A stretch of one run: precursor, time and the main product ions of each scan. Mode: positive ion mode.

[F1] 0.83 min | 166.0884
# MZ | I(rel)
166.0866 | 100
162.0016 | 11
125.9854 | 12
124.0519 | 4
121.0807 | 13
120.0796 | 89
112.9921 | 10
103.0521 | 12
93.0685 | 26
84.9715 | 4

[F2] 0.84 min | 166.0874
# MZ | I(rel)
166.0882 | 100
162.0055 | 9
149.0589 | 6
140.0327 | 7
124.0851 | 7
123.0145 | 6
120.0821 | 75
107.0468 | 8

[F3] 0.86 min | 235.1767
# MZ | I(rel)
235.1805 | 100
218.1679 | 11
216.1299 | 9
213.0028 | 7
207.0332 | 11
188.0653 | 8
188.0173 | 12
123.8303 | 4
111.1208 | 14
86.0973 | 13

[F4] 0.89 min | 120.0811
# MZ | I(rel)
120.0795 | 100
102.9658 | 4

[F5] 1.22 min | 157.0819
# MZ | I(rel)
157.0825 | 100
135.0524 | 18
125.0011 | 28
106.9893 | 15

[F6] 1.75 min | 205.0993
# MZ | I(rel)
189.0697 | 13
188.0684 | 100
131.0660 | 8
97.0621 | 10

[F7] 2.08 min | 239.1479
# MZ | I(rel)
239.1463 | 100
195.1260 | 7
190.9619 | 8
183.1802 | 7
177.1137 | 10
151.0981 | 11
137.0949 | 8
133.0803 | 5
89.0594 | 7

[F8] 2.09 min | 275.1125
# MZ | I(rel)
275.1089 | 100
273.1547 | 7
257.2507 | 7
241.0941 | 9
240.1684 | 6
236.2022 | 10
233.0697 | 9
231.0270 | 6
230.0658 | 6
221.1215 | 7
211.0267 | 9
209.0765 | 6
201.0435 | 11
186.9693 | 8
185.1198 | 9
159.0993 | 9
157.0852 | 10
103.0486 | 11

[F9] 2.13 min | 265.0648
# MZ | I(rel)
261.1342 | 25
247.1348 | 83
246.1174 | 72
244.0869 | 95
231.1537 | 48
223.0917 | 100
211.0970 | 82
209.0251 | 87
171.0804 | 67
161.0950 | 68
132.9596 | 92

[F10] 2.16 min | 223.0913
# MZ | I(rel)
223.0947 | 100
207.0990 | 4
182.9889 | 4
98.0187 | 4
97.0274 | 4

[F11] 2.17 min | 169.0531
# MZ | I(rel)
169.0492 | 100
153.1055 | 7
152.0953 | 4
141.0520 | 24
139.9839 | 6
111.0384 | 1
111.0059 | 7
93.0334 | 6

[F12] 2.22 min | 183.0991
# MZ | I(rel)
183.1012 | 100
179.9548 | 3
167.1044 | 3
165.0907 | 28
159.9689 | 14
154.0574 | 3
147.0834 | 5
137.0998 | 5
131.9747 | 9
123.0817 | 6
113.0559 | 3
107.0828 | 4
99.0475 | 5
97.0643 | 2
95.0850 | 7
93.0726 | 5

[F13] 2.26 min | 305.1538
# MZ | I(rel)
305.1558 | 100
285.1146 | 3
283.0661 | 4
274.0240 | 5
244.0914 | 4
241.0855 | 4
239.1800 | 3
232.1346 | 3
207.1075 | 4
199.1607 | 3
170.0761 | 3
165.0946 | 5
153.0713 | 7
139.0700 | 5
138.0632 | 5
137.0586 | 11
112.1210 | 3
89.0600 | 5

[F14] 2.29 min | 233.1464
# MZ | I(rel)
221.0696 | 51
217.1092 | 90
216.1413 | 63
209.0069 | 75
195.0285 | 72
183.1343 | 28
169.1150 | 75
169.0590 | 27
159.1088 | 100
154.1227 | 69
121.0922 | 63
113.0653 | 66

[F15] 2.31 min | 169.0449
# MZ | I(rel)
143.9933 | 5
141.0921 | 11
141.0537 | 100
127.0403 | 21
126.0313 | 19
125.0986 | 16
109.0263 | 58
93.0265 | 16

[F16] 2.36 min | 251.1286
# MZ | I(rel)
251.1255 | 100
235.1175 | 7
195.1161 | 13
151.0443 | 11
145.0291 | 11
121.0636 | 8

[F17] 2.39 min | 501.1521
# MZ | I(rel)
501.1578 | 100
499.1446 | 5
442.2041 | 6
400.1826 | 6
373.1290 | 6
335.0537 | 7
333.0776 | 6
331.2076 | 5
317.0813 | 5
303.1225 | 8
289.0582 | 5
285.1084 | 5
255.0722 | 7
241.1014 | 6
241.0820 | 5
225.0752 | 6
138.0692 | 6
137.0653 | 18

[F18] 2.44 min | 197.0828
# MZ | I(rel)
190.0725 | 51
182.0605 | 37
180.1041 | 16
179.1024 | 35
179.0663 | 95
176.0161 | 41
174.9824 | 45
152.0731 | 40
152.0390 | 58
151.0324 | 100
150.1203 | 53
109.0657 | 24

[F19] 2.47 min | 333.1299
# MZ | I(rel)
317.1561 | 9
315.1967 | 15
291.0534 | 10
280.1924 | 7
251.1304 | 11
243.0952 | 7
217.0765 | 8
212.0295 | 9
209.0909 | 8
185.0577 | 7
183.0623 | 6
168.9902 | 10
168.0727 | 14
167.0681 | 100
137.0598 | 63

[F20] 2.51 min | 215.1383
# MZ | I(rel)
197.0309 | 72
168.0408 | 59
155.1062 | 100
147.1120 | 61
141.0881 | 65
124.0854 | 46
109.0650 | 80

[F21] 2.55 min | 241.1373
# MZ | I(rel)
241.1398 | 100
223.1425 | 5
207.1072 | 5
201.0197 | 5
198.9558 | 5
197.1380 | 6
192.1118 | 8
175.0817 | 6
160.1151 | 8
155.8755 | 4
127.0779 | 11
103.0699 | 8

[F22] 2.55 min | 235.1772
# MZ | I(rel)
235.1793 | 100
201.1536 | 10
193.0750 | 9
183.0948 | 7
135.0751 | 11
131.0459 | 10
89.1164 | 3
86.0959 | 26

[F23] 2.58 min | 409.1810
# MZ | I(rel)
409.1848 | 100
407.1811 | 34
389.0721 | 10
351.1129 | 9
349.2010 | 19
323.1562 | 29
299.0504 | 16
293.0252 | 13
279.1714 | 11
259.0832 | 10
254.0610 | 17
249.0784 | 12
209.0753 | 11
182.1181 | 15
181.0827 | 13
174.0650 | 20
159.0522 | 15
95.0467 | 21

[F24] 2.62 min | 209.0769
# MZ | I(rel)
209.0763 | 100
193.0963 | 13
191.1101 | 7
181.0905 | 12
177.0473 | 12
168.1161 | 10
151.0374 | 12
150.0952 | 15
149.0607 | 8
125.0886 | 14
120.0770 | 6
99.0403 | 14

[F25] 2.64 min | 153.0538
# MZ | I(rel)
153.0565 | 100
135.0761 | 11
134.9383 | 13
125.0574 | 35
110.0378 | 6
93.0346 | 11

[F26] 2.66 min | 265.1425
# MZ | I(rel)
265.1390 | 100
245.0243 | 16
235.1289 | 18
229.1182 | 11
217.0162 | 5
197.0856 | 9
187.1116 | 18
172.0838 | 13
161.1305 | 13
156.9729 | 3
126.9729 | 17
113.0627 | 17
111.0461 | 21
95.0486 | 13

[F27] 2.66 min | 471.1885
# MZ | I(rel)
471.1845 | 100
455.2622 | 12
455.0804 | 8
447.0477 | 8
444.0022 | 8
441.1688 | 8
295.1247 | 9
259.0836 | 8
253.0182 | 11
243.0806 | 13
237.0270 | 8
234.0838 | 18
225.0591 | 13
209.0806 | 11
204.0785 | 11
181.0475 | 13
155.0672 | 19
140.0460 | 11

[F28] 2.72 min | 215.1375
# MZ | I(rel)
215.1354 | 100
201.1889 | 3
186.1235 | 7
179.1037 | 14
161.0519 | 10
155.1101 | 11
154.1164 | 10
147.8914 | 5
133.0982 | 15
109.0984 | 11
95.0833 | 9

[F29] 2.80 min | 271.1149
# MZ | I(rel)
271.1145 | 100
269.1341 | 10
254.2527 | 10
252.1335 | 11
251.1420 | 6
239.9669 | 6
239.0696 | 7
238.0213 | 7
214.1975 | 8
213.0356 | 7
211.2047 | 8
183.0856 | 7
177.0669 | 7
167.0562 | 7
165.0907 | 9
137.0935 | 10
133.1057 | 10
107.0869 | 11

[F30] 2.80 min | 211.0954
# MZ | I(rel)
211.0928 | 100
195.1205 | 24
194.0906 | 15
193.1200 | 11
193.0829 | 19
186.9644 | 18
168.0904 | 11
155.0712 | 15
136.0789 | 15
133.0614 | 19
85.0638 | 9

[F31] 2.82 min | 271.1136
# MZ | I(rel)
271.1099 | 100
255.1830 | 10
253.2044 | 11
253.1782 | 5
253.1403 | 5
253.0630 | 9
247.0286 | 23
237.1081 | 12
229.2189 | 11
229.1231 | 12
226.0547 | 11
223.0641 | 11
222.9465 | 9
187.9867 | 10
159.0832 | 9
155.0702 | 7
112.0832 | 3
97.0663 | 11

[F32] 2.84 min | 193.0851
# MZ | I(rel)
162.0675 | 11
161.0580 | 100
133.0669 | 9
122.0738 | 10
105.0748 | 8

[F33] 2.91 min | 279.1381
# MZ | I(rel)
261.1734 | 45
261.0107 | 46
253.0659 | 55
249.0790 | 52
243.1546 | 64
239.1291 | 49
238.0920 | 61
237.1250 | 49
235.1049 | 49
225.0863 | 100
200.0705 | 73
186.0699 | 45
163.0733 | 50
149.0284 | 92
147.0855 | 87
136.0888 | 48
132.0560 | 46
131.0503 | 62

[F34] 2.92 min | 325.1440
# MZ | I(rel)
325.1437 | 100
323.1479 | 46
323.1202 | 29
307.1248 | 27
304.0879 | 18
291.1177 | 20
269.0828 | 19
267.1509 | 21
252.9253 | 20
241.0809 | 20
229.0849 | 19
209.1623 | 30
205.9996 | 20
205.0767 | 18
181.0421 | 21
179.1752 | 18
177.0822 | 23
166.0275 | 19

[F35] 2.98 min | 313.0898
# MZ | I(rel)
311.1515 | 43
295.2129 | 20
295.1615 | 31
295.1231 | 25
295.0840 | 32
277.1286 | 23
219.0785 | 19
211.0626 | 18
199.0713 | 66
196.1033 | 28
195.0274 | 19
192.1125 | 19
185.1314 | 26
170.0596 | 18
169.0478 | 23
151.0403 | 100
125.0993 | 24
99.0463 | 28

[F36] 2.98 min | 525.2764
# MZ | I(rel)
448.9651 | 14
359.0862 | 15
343.0924 | 18
313.0946 | 19
309.2035 | 17
295.0800 | 18
279.1543 | 16
275.0873 | 17
267.1643 | 18
267.1306 | 20
233.0682 | 17
228.1458 | 13
219.1015 | 14
199.0591 | 18
185.0879 | 18
181.0522 | 100
155.0694 | 13
135.0820 | 23

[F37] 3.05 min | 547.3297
# MZ | I(rel)
547.3260 | 100
545.1932 | 32
441.2643 | 12
379.1268 | 12
364.1503 | 14
350.9680 | 16
315.0829 | 12
308.1488 | 13
305.1377 | 13
283.1757 | 28
267.1527 | 12
221.1406 | 13
182.0509 | 16
178.1144 | 15
177.1109 | 25
137.0571 | 12
133.0818 | 22
89.0574 | 15

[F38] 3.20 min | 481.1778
# MZ | I(rel)
479.2874 | 27
433.1741 | 34
401.1453 | 32
313.0936 | 91
298.1147 | 31
297.1128 | 27
286.1124 | 36
285.1124 | 27
271.0964 | 25
265.0883 | 26
253.0810 | 30
181.0479 | 39
169.0446 | 38
165.0730 | 27
161.0575 | 22
151.0340 | 32
138.0614 | 42
137.0592 | 100

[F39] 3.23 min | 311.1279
# MZ | I(rel)
311.1234 | 100
309.2065 | 23
309.1680 | 67
291.1622 | 21
246.1094 | 20
241.0839 | 21
238.0911 | 37
237.0909 | 70
222.0693 | 36
219.0863 | 20
211.0729 | 49
205.0662 | 19
190.1296 | 20
169.0653 | 21
153.0897 | 35
140.9869 | 25
123.0829 | 25
91.0557 | 21

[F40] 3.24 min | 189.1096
# MZ | I(rel)
189.1116 | 100
175.0287 | 10
173.0316 | 9
171.0942 | 4
161.0550 | 3
147.0375 | 11
143.1026 | 7
135.0793 | 10
125.1007 | 16
119.0828 | 12
117.0747 | 10
107.0895 | 10
91.0518 | 13

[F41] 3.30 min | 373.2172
# MZ | I(rel)
373.2141 | 8
263.0789 | 7
232.1316 | 8
217.1036 | 11
212.1682 | 25
211.1699 | 100
209.1504 | 7
209.0711 | 8
196.9782 | 7
193.1573 | 41
179.0703 | 25
175.1406 | 8
136.1183 | 11
135.1188 | 10
133.0857 | 14
121.0990 | 9
117.0673 | 8
89.0606 | 14

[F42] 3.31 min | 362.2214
# MZ | I(rel)
360.2404 | 17
321.1708 | 13
289.1573 | 14
285.1173 | 13
217.1160 | 11
179.0704 | 18
177.1129 | 49
167.0673 | 26
162.0652 | 22
149.0941 | 12
149.0564 | 12
147.0437 | 13
134.0921 | 12
133.0848 | 100
124.0747 | 17
117.0907 | 14
115.0351 | 13
89.0623 | 35

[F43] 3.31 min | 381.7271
# MZ | I(rel)
373.7066 | 58
349.1562 | 58
283.1666 | 46
283.0928 | 54
272.1494 | 49
255.1193 | 51
254.1425 | 48
239.0929 | 47
233.0762 | 48
221.1399 | 57
207.0495 | 47
195.1266 | 48
188.1026 | 56
177.1145 | 47
166.0875 | 55
133.0829 | 75
111.0437 | 61
89.0576 | 100

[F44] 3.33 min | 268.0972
# MZ | I(rel)
251.1969 | 23
251.1649 | 13
251.1357 | 23
249.1491 | 67
249.0809 | 20
213.0736 | 24
209.1136 | 100
189.0051 | 22
184.1479 | 30
175.1028 | 18
163.1092 | 29
131.0849 | 28
129.0537 | 29
119.0888 | 20
88.8807 | 8

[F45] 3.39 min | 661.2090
# MZ | I(rel)
607.2056 | 10
583.2393 | 14
343.1099 | 21
335.1826 | 12
331.1353 | 10
319.1147 | 16
315.0786 | 15
301.1033 | 31
273.1174 | 12
182.0551 | 11
181.0478 | 100
178.0573 | 11
177.0562 | 15
157.0677 | 10
155.0762 | 15
150.0716 | 12
133.0667 | 12
127.0436 | 12

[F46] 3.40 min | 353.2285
# MZ | I(rel)
353.2292 | 100
351.2133 | 24
351.1796 | 18
337.2221 | 4
336.1920 | 5
336.1147 | 3
335.2159 | 14
302.1632 | 4
291.2243 | 3
267.1623 | 3
257.1445 | 3
237.1063 | 5
234.1601 | 4
217.1451 | 3
213.1703 | 5
179.1045 | 3
165.0914 | 7
123.0388 | 3

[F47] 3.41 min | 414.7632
# MZ | I(rel)
397.2409 | 13
353.2194 | 10
331.1765 | 9
301.0045 | 10
299.2487 | 10
283.1720 | 18
265.1729 | 9
255.1678 | 10
221.1344 | 23
195.1211 | 19
185.1167 | 10
177.1123 | 99
175.0909 | 10
133.0866 | 91
109.0268 | 10
99.0462 | 11
89.0597 | 100
87.0421 | 13

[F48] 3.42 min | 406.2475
# MZ | I(rel)
406.2458 | 22
388.0482 | 11
263.1133 | 10
239.1530 | 15
233.0752 | 10
221.1433 | 14
204.0733 | 12
194.0699 | 15
189.1636 | 11
182.0986 | 10
177.1142 | 100
175.1005 | 10
167.0732 | 32
147.1144 | 9
133.0863 | 98
95.0544 | 10
90.0633 | 15
89.0611 | 51

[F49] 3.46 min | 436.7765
# MZ | I(rel)
435.2591 | 11
417.1546 | 26
399.1418 | 16
309.1881 | 10
305.1607 | 12
295.0590 | 11
266.1815 | 13
261.0724 | 13
249.1124 | 15
219.1214 | 26
199.1232 | 11
181.0507 | 40
177.1118 | 42
167.0704 | 17
133.0868 | 100
133.0260 | 10
131.0709 | 21
89.0611 | 59

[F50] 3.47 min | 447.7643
# MZ | I(rel)
445.3145 | 21
445.2276 | 16
417.2386 | 18
345.2162 | 22
331.1687 | 17
328.2092 | 17
283.1707 | 21
279.0985 | 18
276.1628 | 20
271.1695 | 28
251.0879 | 21
248.0317 | 19
217.0615 | 18
177.1100 | 44
167.0920 | 22
165.1240 | 18
133.0842 | 100
89.0592 | 51

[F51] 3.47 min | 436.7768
# MZ | I(rel)
435.2307 | 18
387.1474 | 24
379.8650 | 20
313.1087 | 20
268.1276 | 19
249.1083 | 25
237.0374 | 20
221.1438 | 32
199.1233 | 19
195.1308 | 18
181.0517 | 80
167.0701 | 37
166.0903 | 24
133.0862 | 100
131.0714 | 19
115.0778 | 23
107.0441 | 20
89.0614 | 59

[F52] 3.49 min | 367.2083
# MZ | I(rel)
367.2049 | 100
365.2289 | 14
365.1921 | 63
353.1128 | 7
309.1728 | 17
307.1476 | 7
306.8990 | 9
305.0431 | 7
281.0954 | 7
273.0667 | 8
257.1991 | 8
252.1288 | 13
251.1302 | 20
239.1652 | 7
233.1181 | 14
181.0521 | 8
169.1189 | 8
165.1254 | 10

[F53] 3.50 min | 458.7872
# MZ | I(rel)
457.2046 | 9
414.1642 | 9
407.2297 | 9
397.2361 | 14
353.2254 | 8
309.1881 | 10
265.1591 | 8
245.1825 | 9
237.1355 | 8
233.1082 | 14
221.1437 | 20
210.1218 | 7
177.1132 | 36
133.0863 | 100
131.0700 | 13
95.0486 | 8
90.0618 | 10
89.0591 | 7

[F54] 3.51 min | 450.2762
# MZ | I(rel)
435.2715 | 23
397.2314 | 26
371.2290 | 17
353.2140 | 21
307.1860 | 17
279.2516 | 17
265.1686 | 29
221.1448 | 53
207.0969 | 21
207.0674 | 17
203.1425 | 16
191.1244 | 19
177.1115 | 42
169.0511 | 20
133.0858 | 100
117.0908 | 17
91.0706 | 24
89.0600 | 60

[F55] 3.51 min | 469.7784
# MZ | I(rel)
467.2309 | 23
461.2632 | 18
406.7469 | 14
375.1984 | 23
335.0882 | 14
308.1519 | 13
284.1835 | 27
241.1032 | 15
232.1253 | 13
221.1392 | 28
210.1186 | 15
193.1214 | 12
177.1133 | 86
163.0413 | 15
133.0873 | 100
117.0887 | 14
90.0637 | 14
89.0587 | 39

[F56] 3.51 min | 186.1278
# MZ | I(rel)
181.9461 | 14
181.1297 | 28
181.1106 | 21
169.1244 | 13
163.1150 | 100
161.1072 | 12
145.1098 | 25
127.0962 | 22
99.0771 | 14

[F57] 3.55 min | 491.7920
# MZ | I(rel)
491.7945 | 14
483.7875 | 10
483.2660 | 10
481.3093 | 6
428.1243 | 7
419.2236 | 7
349.1821 | 6
221.1350 | 15
210.1257 | 6
199.1269 | 7
189.0444 | 6
177.1112 | 34
175.0943 | 7
166.0896 | 7
144.0785 | 7
133.0846 | 100
99.0419 | 6
89.0592 | 18

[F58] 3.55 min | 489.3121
# MZ | I(rel)
480.7966 | 16
471.2994 | 13
449.0122 | 13
371.2290 | 23
309.1904 | 13
297.2030 | 11
277.0915 | 12
263.1664 | 11
239.1513 | 44
232.1349 | 11
221.1345 | 32
177.1128 | 92
175.1314 | 15
134.0881 | 18
133.0847 | 100
127.0777 | 19
124.0802 | 11
89.0611 | 58

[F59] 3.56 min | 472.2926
# MZ | I(rel)
470.2570 | 9
397.2430 | 9
353.2114 | 9
344.1101 | 8
343.1613 | 10
341.1281 | 9
312.0909 | 11
283.1709 | 12
221.1342 | 20
209.0840 | 20
195.1263 | 11
177.1123 | 93
164.1048 | 14
134.0926 | 8
133.0851 | 100
117.0898 | 16
89.0607 | 53
87.0471 | 12

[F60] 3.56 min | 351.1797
# MZ | I(rel)
351.1745 | 100
349.1955 | 37
349.1252 | 10
333.1991 | 21
312.1471 | 12
293.1346 | 22
277.0999 | 13
263.0547 | 15
253.0732 | 10
252.0866 | 15
251.1280 | 15
245.0478 | 10
236.0940 | 11
235.0945 | 30
189.0469 | 13
169.1281 | 14
109.0634 | 11
95.0488 | 10

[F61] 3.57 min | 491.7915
# MZ | I(rel)
404.1289 | 25
327.2097 | 60
317.7215 | 29
293.1134 | 21
279.0903 | 29
277.0961 | 22
271.1192 | 24
271.0991 | 21
265.1460 | 26
243.1175 | 21
240.1576 | 32
218.0956 | 21
199.1286 | 23
191.0896 | 27
191.0717 | 35
177.1094 | 96
134.0913 | 67
133.0864 | 100

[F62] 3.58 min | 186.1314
# MZ | I(rel)
186.1284 | 80
181.9517 | 14
181.1306 | 13
170.9799 | 10
164.8594 | 7
163.9491 | 14
163.1139 | 100
162.1024 | 17
151.1156 | 12
127.0967 | 15
95.0152 | 23
93.0713 | 19

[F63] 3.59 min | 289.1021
# MZ | I(rel)
289.1062 | 100
287.0914 | 6
271.1552 | 12
270.1243 | 9
268.0879 | 8
265.0782 | 13
253.2348 | 14
233.1500 | 11
207.1010 | 17
169.0868 | 8
165.0215 | 12
161.0944 | 10
111.0474 | 12
93.0697 | 14

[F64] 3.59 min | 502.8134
# MZ | I(rel)
501.2324 | 12
327.1996 | 18
283.1717 | 19
276.1574 | 10
265.1750 | 11
243.1503 | 12
235.2006 | 9
221.1365 | 18
197.1134 | 9
181.0539 | 13
178.1164 | 13
177.1129 | 71
176.1268 | 8
175.0999 | 9
155.1065 | 9
135.0818 | 8
133.0852 | 100
89.0593 | 27

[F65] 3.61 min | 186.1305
# MZ | I(rel)
186.1299 | 80
181.9502 | 14
181.1209 | 24
164.1158 | 13
163.1161 | 100
159.0860 | 13
127.0919 | 13
114.9704 | 14
109.0629 | 9

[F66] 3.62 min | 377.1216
# MZ | I(rel)
377.1221 | 78
375.2368 | 65
375.2052 | 44
375.1656 | 44
375.1141 | 73
360.1128 | 56
297.1223 | 44
289.0393 | 51
225.0771 | 56
222.1639 | 51
196.0721 | 100
195.0655 | 91
181.1239 | 44
181.0460 | 49
178.0707 | 40
153.0514 | 56
151.0375 | 57
107.0856 | 54

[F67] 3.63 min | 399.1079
# MZ | I(rel)
399.1031 | 100
397.2118 | 23
383.1999 | 13
306.1697 | 15
302.9851 | 17
299.1674 | 26
285.2181 | 15
251.2021 | 13
249.1158 | 15
237.0969 | 19
233.1184 | 17
207.1127 | 15
207.0312 | 23
205.0385 | 16
191.0353 | 12
163.0705 | 15
131.0343 | 14
93.0708 | 22

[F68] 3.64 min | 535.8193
# MZ | I(rel)
535.8196 | 19
499.2542 | 12
437.2447 | 12
391.2315 | 13
341.0705 | 12
320.1927 | 18
284.1810 | 17
221.1442 | 16
210.1210 | 16
177.1095 | 20
166.0907 | 14
149.0605 | 12
134.0894 | 12
133.0843 | 100
107.0875 | 14
107.0684 | 16
89.0592 | 51
87.0483 | 14

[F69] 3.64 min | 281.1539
# MZ | I(rel)
268.0591 | 37
265.1952 | 34
263.1654 | 39
224.0790 | 48
219.1342 | 26
218.1586 | 28
190.0621 | 20
187.1084 | 31
175.0744 | 38
171.1246 | 25
165.0896 | 11
161.0936 | 41
150.0268 | 11
136.1197 | 49
135.0850 | 84
131.0455 | 38
107.0475 | 100
91.0547 | 71

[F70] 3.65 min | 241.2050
# MZ | I(rel)
241.2060 | 100
239.1541 | 17
195.1378 | 12
189.0933 | 18
175.0827 | 10
165.1289 | 9
140.1394 | 14
123.1159 | 54
111.0358 | 6
93.0652 | 14
84.0727 | 12

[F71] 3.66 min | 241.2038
# MZ | I(rel)
241.2045 | 100
234.9332 | 14
225.1853 | 13
224.1723 | 19
224.1363 | 7
223.1727 | 13
222.0192 | 19
203.1359 | 18
195.1110 | 19
184.1327 | 22
181.0921 | 22
169.1565 | 13
151.1119 | 20
127.0792 | 25
123.1172 | 20
109.0626 | 24
97.0626 | 19
95.0843 | 20

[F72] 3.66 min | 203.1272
# MZ | I(rel)
185.2282 | 10
184.1341 | 46
172.0350 | 32
168.1142 | 66
167.1109 | 100
147.0383 | 52
145.0609 | 43
141.0947 | 52
139.1139 | 50
97.0612 | 46
95.0864 | 27
93.0687 | 30

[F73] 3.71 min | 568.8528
# MZ | I(rel)
567.3118 | 8
567.2792 | 8
539.1085 | 6
353.2051 | 8
327.1974 | 8
296.6964 | 6
296.1635 | 7
283.1763 | 7
265.1631 | 7
239.1491 | 10
227.1308 | 9
221.1352 | 26
177.1103 | 100
134.0942 | 10
133.0855 | 86
131.0728 | 6
117.0935 | 14
89.0565 | 13

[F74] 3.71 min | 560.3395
# MZ | I(rel)
491.2814 | 16
476.8820 | 14
371.2254 | 14
287.1741 | 17
255.1017 | 20
225.1560 | 15
221.1363 | 26
219.1241 | 17
203.1326 | 17
183.0748 | 14
178.1165 | 14
177.1123 | 68
169.0490 | 17
159.1040 | 23
133.0847 | 100
131.0715 | 24
117.0929 | 54
115.0716 | 16

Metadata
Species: Homo sapiens
MS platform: maXis
Preparation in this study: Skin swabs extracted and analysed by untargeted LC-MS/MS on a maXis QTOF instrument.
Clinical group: psoriasis
Material: skin swab
Study: Skin psoriasis molecular cartography study - full data - Subject 1-22
